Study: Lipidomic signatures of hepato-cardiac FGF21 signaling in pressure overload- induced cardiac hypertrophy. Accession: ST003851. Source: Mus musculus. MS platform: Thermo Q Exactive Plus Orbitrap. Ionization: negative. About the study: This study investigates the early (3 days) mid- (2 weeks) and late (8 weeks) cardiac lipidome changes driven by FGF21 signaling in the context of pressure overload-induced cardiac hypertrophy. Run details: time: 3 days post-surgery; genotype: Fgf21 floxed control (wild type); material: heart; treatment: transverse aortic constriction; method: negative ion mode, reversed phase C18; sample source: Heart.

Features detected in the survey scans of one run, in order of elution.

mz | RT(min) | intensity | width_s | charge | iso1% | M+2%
204.9396 | 16.95 | 3.8e5 | 31 | - | - | -
212.9102 | 16.96 | 1.1e6 | 37 | - | - | -
218.8753 | 16.96 | 4.8e5 | 11 | - | - | -
217.8777 | 16.97 | 2.9e6 | 12 | - | - | -
220.8868 | 16.97 | 2.0e6 | 5 | - | - | -
216.8798 | 16.97 | 1.7e6 | 10 | - | - | -
222.8839 | 16.97 | 1.4e6 | 4 | - | - | -
171.8842 | 16.97 | 1.2e6 | 11 | - | - | -
219.8747 | 16.97 | 1.0e6 | 9 | - | - | -
173.8813 | 16.97 | 3.9e5 | 11 | - | - | -
191.8576 | 16.97 | 3.7e5 | 9 | - | - | -
244.8971 | 16.98 | 2.1e6 | 49 | - | - | -
243.9530 | 16.98 | 1.1e6 | 25 | - | - | -
197.8514 | 16.98 | 4.8e5 | 15 | - | - | -
219.8323 | 17.11 | 4.0e5 | 87 | - | - | -
258.9009 | 17.14 | 8.9e5 | 6 | - | - | -
220.8868 | 17.24 | 1.1e6 | 6 | - | - | -
243.8994 | 17.26 | 7.9e6 | 65 | - | - | -
190.8584 | 17.26 | 3.2e6 | 5 | - | - | -
245.8947 | 17.26 | 2.9e6 | 65 | - | - | -
192.8554 | 17.26 | 2.1e6 | 5 | - | - | -
165.8362 | 17.26 | 1.6e6 | 5 | - | - | -
163.8391 | 17.26 | 1.5e6 | 5 | - | - | -
258.9009 | 17.26 | 9.7e5 | 10 | - | - | -
219.8747 | 17.26 | 8.8e5 | 5 | - | - | -
189.8605 | 17.26 | 5.2e5 | 6 | - | - | -
167.8333 | 17.26 | 5.0e5 | 5 | - | - | -
234.8197 | 17.26 | 4.4e5 | 5 | - | - | -
198.9035 | 17.26 | 4.3e5 | 48 | - | - | -
195.8544 | 17.26 | 4.1e5 | 16 | - | - | -
247.8923 | 17.26 | 4.0e5 | 48 | - | - | -
222.8839 | 17.29 | 8.4e5 | 6 | - | - | -
258.9010 | 17.40 | 6.7e5 | 36 | - | - | -
220.8869 | 17.76 | 7.4e5 | 4 | - | - | -
222.8840 | 17.76 | 4.7e5 | 4 | - | - | -
192.8555 | 17.84 | 4.3e5 | 9 | - | - | -
220.8869 | 17.98 | 5.0e5 | 10 | - | - | -
220.8869 | 18.12 | 7.0e5 | 3 | - | - | -
222.8840 | 18.12 | 4.3e5 | 3 | - | - | -
1258.1263 | 18.40 | 6.4e5 | 3 | 1 | 105 | 54
